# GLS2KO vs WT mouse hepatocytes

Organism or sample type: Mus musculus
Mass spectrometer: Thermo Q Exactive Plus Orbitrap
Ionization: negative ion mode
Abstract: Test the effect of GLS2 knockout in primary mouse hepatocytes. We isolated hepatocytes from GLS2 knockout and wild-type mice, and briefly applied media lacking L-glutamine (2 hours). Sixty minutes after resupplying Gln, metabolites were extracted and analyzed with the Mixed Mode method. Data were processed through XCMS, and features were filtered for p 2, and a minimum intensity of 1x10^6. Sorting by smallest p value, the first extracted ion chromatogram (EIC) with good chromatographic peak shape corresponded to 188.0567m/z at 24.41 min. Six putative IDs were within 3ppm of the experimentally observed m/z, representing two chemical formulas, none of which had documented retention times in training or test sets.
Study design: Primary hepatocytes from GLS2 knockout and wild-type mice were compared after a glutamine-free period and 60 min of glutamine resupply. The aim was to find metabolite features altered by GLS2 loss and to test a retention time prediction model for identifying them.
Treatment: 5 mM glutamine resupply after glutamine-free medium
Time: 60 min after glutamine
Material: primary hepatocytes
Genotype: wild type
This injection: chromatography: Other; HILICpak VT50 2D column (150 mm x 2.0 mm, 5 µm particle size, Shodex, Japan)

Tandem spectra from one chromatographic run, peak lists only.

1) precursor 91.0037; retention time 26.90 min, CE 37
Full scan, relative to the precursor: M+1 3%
(57.9222, 49)
(69.2223, 52)
(71.9377, 60)
(71.9412, 100)
(79.1610, 54)
(80.2961, 47)

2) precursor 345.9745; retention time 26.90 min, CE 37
(66.6219, 25)
(73.4061, 24)
(78.9595, 30)
(100.9462, 100)
(128.6024, 30)

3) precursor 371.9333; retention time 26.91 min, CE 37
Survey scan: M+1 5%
(126.9052, 100)

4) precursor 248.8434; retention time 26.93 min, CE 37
(98.9490, 100)
(112.9857, 2)
(126.9050, 10)
(248.8435, 15)

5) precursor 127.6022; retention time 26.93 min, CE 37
(53.3781, 73)
(56.8845, 70)
(57.5093, 81)
(59.3939, 77)
(72.4231, 100)
(81.5329, 83)

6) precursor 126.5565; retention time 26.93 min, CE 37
(126.9051, 100)
(127.0484, 1)

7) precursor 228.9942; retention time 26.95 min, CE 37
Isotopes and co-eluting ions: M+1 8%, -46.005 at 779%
(78.9590, 87)
(98.9490, 100)
(168.8014, 67)
(176.9414, 59)

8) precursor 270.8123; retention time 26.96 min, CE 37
(72.4314, 3)
(74.2606, 2)
(82.2224, 1)
(126.9050, 100)
(207.5418, 2)
(259.5384, 2)

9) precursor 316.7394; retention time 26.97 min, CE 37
(72.0911, 2)
(112.9859, 2)
(126.9052, 25)
(309.3769, 1)
(316.7398, 100)

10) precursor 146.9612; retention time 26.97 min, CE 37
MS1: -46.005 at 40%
(69.2899, 68)
(72.5711, 80)
(72.5748, 100)
(104.0006, 66)

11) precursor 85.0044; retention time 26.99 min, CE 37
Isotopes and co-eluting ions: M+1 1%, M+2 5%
(57.7999, 4)
(62.0385, 4)
(71.6281, 16)
(85.0044, 100)

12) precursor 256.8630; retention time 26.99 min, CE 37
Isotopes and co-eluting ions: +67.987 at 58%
(71.2119, 9)
(73.2092, 2)
(126.9052, 100)
(158.3947, 2)
(159.7632, 2)
(191.5381, 2)
(191.6088, 2)
(216.1623, 2)

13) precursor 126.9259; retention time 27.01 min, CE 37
(126.9052, 100)
(127.0514, 1)

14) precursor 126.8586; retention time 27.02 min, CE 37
(126.9051, 100)
(127.0513, 1)

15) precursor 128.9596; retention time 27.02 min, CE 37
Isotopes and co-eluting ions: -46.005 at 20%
(60.1528, 100)
(65.7602, 100)
(112.3337, 90)
(119.2504, 91)

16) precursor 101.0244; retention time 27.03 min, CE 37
(84.9512, 100)

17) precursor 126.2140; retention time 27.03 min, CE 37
(54.3776, 42)
(62.1586, 47)
(78.2466, 44)
(109.6309, 47)
(122.0525, 59)
(126.2127, 100)

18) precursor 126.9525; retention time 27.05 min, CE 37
(126.9049, 100)

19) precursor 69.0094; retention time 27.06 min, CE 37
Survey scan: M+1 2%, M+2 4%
(64.2339, 18)
(69.0095, 100)

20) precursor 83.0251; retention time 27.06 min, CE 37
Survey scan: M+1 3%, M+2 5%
(61.5790, 8)
(65.7945, 8)
(69.3804, 8)
(70.7039, 8)
(71.9899, 11)
(71.9934, 17)
(83.0251, 100)

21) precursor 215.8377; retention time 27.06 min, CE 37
(75.0660, 5)
(126.9051, 47)
(190.0419, 5)
(215.8380, 100)

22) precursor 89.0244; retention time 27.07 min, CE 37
(67.8102, 44)
(72.4136, 69)
(89.0248, 100)

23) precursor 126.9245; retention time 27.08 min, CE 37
(126.9051, 100)

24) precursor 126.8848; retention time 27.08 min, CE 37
(126.9052, 100)
(127.0494, 1)

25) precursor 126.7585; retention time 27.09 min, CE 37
(126.9051, 100)

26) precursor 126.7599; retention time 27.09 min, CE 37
(126.9052, 100)
(127.0487, 1)

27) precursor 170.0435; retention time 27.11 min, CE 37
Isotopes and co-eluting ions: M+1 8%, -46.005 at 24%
(78.8044, 5)
(102.0561, 100)
(132.8360, 6)

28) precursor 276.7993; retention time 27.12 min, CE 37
(126.9052, 100)
(276.7997, 83)

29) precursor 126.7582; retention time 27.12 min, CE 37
(126.9051, 100)
(127.0487, 1)

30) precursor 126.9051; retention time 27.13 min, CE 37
(126.9051, 100)
(127.0480, 1)

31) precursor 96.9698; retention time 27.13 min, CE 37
(62.3548, 4)
(78.9590, 100)
(96.9699, 5)

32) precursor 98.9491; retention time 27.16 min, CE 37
(82.9543, 4)
(98.9491, 100)

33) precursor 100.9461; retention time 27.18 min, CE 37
(84.9513, 5)
(100.9461, 100)

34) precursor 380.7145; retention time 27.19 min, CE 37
(71.2507, 1)
(126.9052, 100)
(380.7149, 13)

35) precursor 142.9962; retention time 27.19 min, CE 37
(62.7771, 18)
(66.6686, 19)
(75.0088, 100)
(78.2117, 16)
(80.5198, 17)
(120.6845, 19)
(125.9753, 22)

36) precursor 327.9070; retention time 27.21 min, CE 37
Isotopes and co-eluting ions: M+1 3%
(126.9051, 100)

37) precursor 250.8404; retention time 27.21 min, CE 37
(100.9461, 100)
(126.9048, 9)
(250.8408, 16)

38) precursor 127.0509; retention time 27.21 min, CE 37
(126.9052, 100)

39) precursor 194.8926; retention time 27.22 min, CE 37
(72.4129, 1)
(126.9051, 100)
(194.8926, 4)

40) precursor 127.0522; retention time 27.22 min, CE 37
(126.9050, 100)
(127.0495, 1)

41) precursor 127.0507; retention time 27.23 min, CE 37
(126.9051, 100)

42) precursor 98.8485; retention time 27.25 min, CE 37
(82.9542, 100)

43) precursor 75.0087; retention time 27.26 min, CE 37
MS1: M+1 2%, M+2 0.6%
(72.9930, 7)
(75.0087, 100)

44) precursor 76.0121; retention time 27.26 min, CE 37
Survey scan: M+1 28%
(51.1716, 14)
(53.1299, 13)
(67.0612, 13)
(71.6896, 59)
(76.0122, 100)

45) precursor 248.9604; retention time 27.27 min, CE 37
(98.9491, 100)
(112.9855, 1)
(126.9050, 11)

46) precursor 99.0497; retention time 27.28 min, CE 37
(82.9542, 100)

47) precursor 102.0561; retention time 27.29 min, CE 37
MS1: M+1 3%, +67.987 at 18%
(61.4804, 58)
(73.3087, 74)
(75.8084, 50)
(102.0560, 100)

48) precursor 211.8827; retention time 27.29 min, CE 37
(52.0701, 3)
(61.9882, 4)
(81.0567, 3)
(103.8891, 3)
(115.0084, 3)
(126.9052, 100)
(145.0117, 3)
(211.8827, 6)

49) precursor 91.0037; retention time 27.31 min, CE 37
(53.8625, 17)
(71.3905, 100)

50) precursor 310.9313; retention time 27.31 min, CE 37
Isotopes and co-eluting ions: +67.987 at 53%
(71.0998, 6)
(126.9051, 13)
(146.9610, 38)
(174.9563, 100)

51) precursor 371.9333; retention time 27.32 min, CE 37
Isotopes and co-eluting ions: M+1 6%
(126.9052, 100)
